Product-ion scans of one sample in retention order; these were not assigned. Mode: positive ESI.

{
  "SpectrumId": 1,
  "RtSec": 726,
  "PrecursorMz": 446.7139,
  "masses": [70.0654, 70.0708, 86.0987, 91.0592, 110.0674, 119.0459, 135.0679, 136.0760, 136.0804, 192.1031, 247.1040, 263.1448, 265.1258, 271.1046],
  "heights": [23, 3, 13, 17, 27, 24, 4, 8, 17, 40, 17, 100, 6, 78]
}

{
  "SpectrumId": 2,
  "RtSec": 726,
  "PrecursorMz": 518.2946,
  "masses": [70.0685, 72.0831, 84.0473, 86.1017, 127.0943, 155.0859, 177.0490, 223.1092, 226.1104, 243.1077, 257.0944, 298.0628, 302.1345, 309.0881, 320.1617, 329.0802, 472.1830, 500.1531, 500.2099, 500.2194, 518.2891],
  "heights": [23, 8, 5, 10, 6, 25, 5, 6, 6, 8, 6, 7, 9, 7, 100, 9, 17, 29, 15, 6, 27]
}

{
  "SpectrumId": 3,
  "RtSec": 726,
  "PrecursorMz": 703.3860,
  "masses": [70.0663, 207.1135, 216.1259, 229.1551, 231.1066, 262.0807, 264.1310, 277.1273, 292.1340, 294.1513, 304.1216, 312.1575, 322.1411, 328.2215, 340.1571, 358.1662, 363.2133, 375.2104, 391.1813, 391.2013, 396.1468, 403.1960, 421.2102, 439.2216, 457.2286, 475.2441, 541.3292, 619.3397, 619.3669, 631.3367, 631.3639, 649.3621, 685.2666, 685.3572, 685.3890, 703.3772],
  "heights": [8, 10, 14, 55, 10, 7, 20, 7, 41, 33, 11, 11, 49, 13, 33, 9, 11, 18, 14, 28, 7, 20, 84, 15, 7, 17, 7, 12, 14, 34, 12, 100, 7, 29, 34, 39]
}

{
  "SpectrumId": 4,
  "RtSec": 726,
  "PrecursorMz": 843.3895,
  "masses": [227.1016, 245.1134, 374.1717, 425.2096, 453.2211, 471.2119, 554.2449, 554.2744, 582.2538, 618.2595, 618.2906, 808.3249, 826.3645, 843.3962],
  "heights": [15, 28, 15, 5, 6, 16, 6, 4, 42, 9, 5, 4, 100, 11]
}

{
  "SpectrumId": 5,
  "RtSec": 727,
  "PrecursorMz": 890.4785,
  "masses": [70.0684, 183.1467, 226.1159, 226.1317, 227.1089, 227.1279, 228.1086, 243.1397, 244.1275, 326.1776, 338.1404, 342.1534, 354.1740, 355.1671, 355.1848, 356.2477, 393.2477, 394.2755, 422.2379, 437.1933, 452.2099, 467.2519, 469.2449, 470.2299, 470.2499, 515.3019, 535.3295, 590.2873, 647.3446, 677.3366, 677.3762, 774.4304, 775.3978, 775.4158, 775.4451, 890.4678],
  "heights": [3, 3, 8, 2, 2, 4, 3, 9, 4, 4, 9, 3, 27, 6, 16, 3, 11, 2, 6, 2, 6, 11, 22, 10, 18, 2, 5, 3, 7, 4, 3, 5, 15, 40, 32, 100]
}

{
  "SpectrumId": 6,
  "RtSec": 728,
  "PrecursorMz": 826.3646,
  "masses": [70.0668, 120.0810, 199.1062, 217.1293, 227.1015, 244.1274, 245.1128, 346.1726, 356.1604, 374.1680, 425.2106, 453.1982, 471.2043, 554.2524, 582.2477, 616.2864, 618.2748, 711.3076, 808.3471],
  "heights": [5, 4, 8, 4, 33, 4, 52, 8, 8, 31, 6, 24, 53, 16, 100, 3, 22, 5, 8]
}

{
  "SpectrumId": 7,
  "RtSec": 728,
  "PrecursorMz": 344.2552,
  "masses": [55.0581, 72.0835, 86.0981, 132.1034, 185.1653, 213.1602, 231.1713],
  "heights": [8, 65, 100, 6, 81, 29, 20]
}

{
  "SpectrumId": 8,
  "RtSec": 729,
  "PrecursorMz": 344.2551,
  "masses": [55.0579, 72.0831, 86.0979, 132.1038, 185.1645, 213.1589, 231.1712],
  "heights": [8, 66, 100, 5, 82, 35, 21]
}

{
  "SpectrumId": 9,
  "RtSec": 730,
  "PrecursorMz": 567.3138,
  "masses": [70.0677, 72.0818, 129.0665, 212.1015, 229.1541, 240.0972, 328.2219, 339.1606, 567.3083],
  "heights": [12, 3, 5, 5, 100, 16, 5, 8, 15]
}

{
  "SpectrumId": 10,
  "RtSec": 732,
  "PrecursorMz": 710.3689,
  "masses": [70.0667, 213.1222, 226.1148, 227.0984, 240.0938, 245.1126, 245.1373, 279.1657, 286.1208, 296.0963, 300.1020, 315.1416, 325.1953, 325.2030, 353.1897, 366.2414, 367.1931, 367.2223, 383.1781, 396.1891, 425.1060, 436.1878, 447.1689, 447.2003, 466.2209, 466.2754, 482.2296, 509.1680, 656.1808, 664.3073, 665.3626, 692.2335, 692.2758, 710.3724],
  "heights": [11, 3, 22, 3, 48, 55, 3, 11, 14, 7, 15, 11, 19, 8, 100, 53, 4, 16, 13, 8, 18, 9, 5, 9, 5, 94, 14, 29, 16, 16, 39, 22, 45, 57]
}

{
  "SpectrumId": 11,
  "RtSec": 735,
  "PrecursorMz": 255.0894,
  "masses": [56.0511, 56.9717, 65.0448, 70.0667, 77.0366, 83.9788, 84.0471, 84.0833, 91.0535, 96.9834, 103.0506, 105.9945, 115.0530, 120.0832, 121.9914, 130.0688, 135.0258, 136.0055, 152.0047, 153.0317, 154.0101, 154.0226, 159.0131, 163.0172, 181.0933, 183.0833, 188.0367, 198.0269, 204.0311, 205.0261, 222.0871, 228.1071, 237.0573, 240.0737, 245.0210, 251.0687],
  "heights": [24, 33, 21, 91, 10, 10, 100, 26, 22, 15, 15, 23, 12, 29, 12, 17, 22, 70, 21, 14, 19, 40, 14, 17, 10, 10, 54, 16, 22, 11, 17, 17, 23, 47, 41, 12]
}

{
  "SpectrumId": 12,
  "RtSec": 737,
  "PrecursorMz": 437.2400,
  "masses": [69.0711, 74.0642, 86.0983, 120.0772, 131.0574, 143.1176, 159.0727, 162.0713, 166.0880, 180.0940, 187.1469, 191.0587, 192.9958, 193.0909, 210.1092, 211.1487, 244.1643, 267.1389, 272.1281, 272.1549, 272.1682, 279.1724, 377.1586, 393.2042, 419.2253],
  "heights": [10, 9, 100, 23, 6, 13, 25, 7, 38, 14, 15, 7, 4, 7, 16, 4, 13, 9, 18, 13, 13, 25, 10, 5, 11]
}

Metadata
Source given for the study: vinegar
Instrument: Agilent 5977B,  TripleTOF5600
Run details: material: commercial vinegar
Dataset: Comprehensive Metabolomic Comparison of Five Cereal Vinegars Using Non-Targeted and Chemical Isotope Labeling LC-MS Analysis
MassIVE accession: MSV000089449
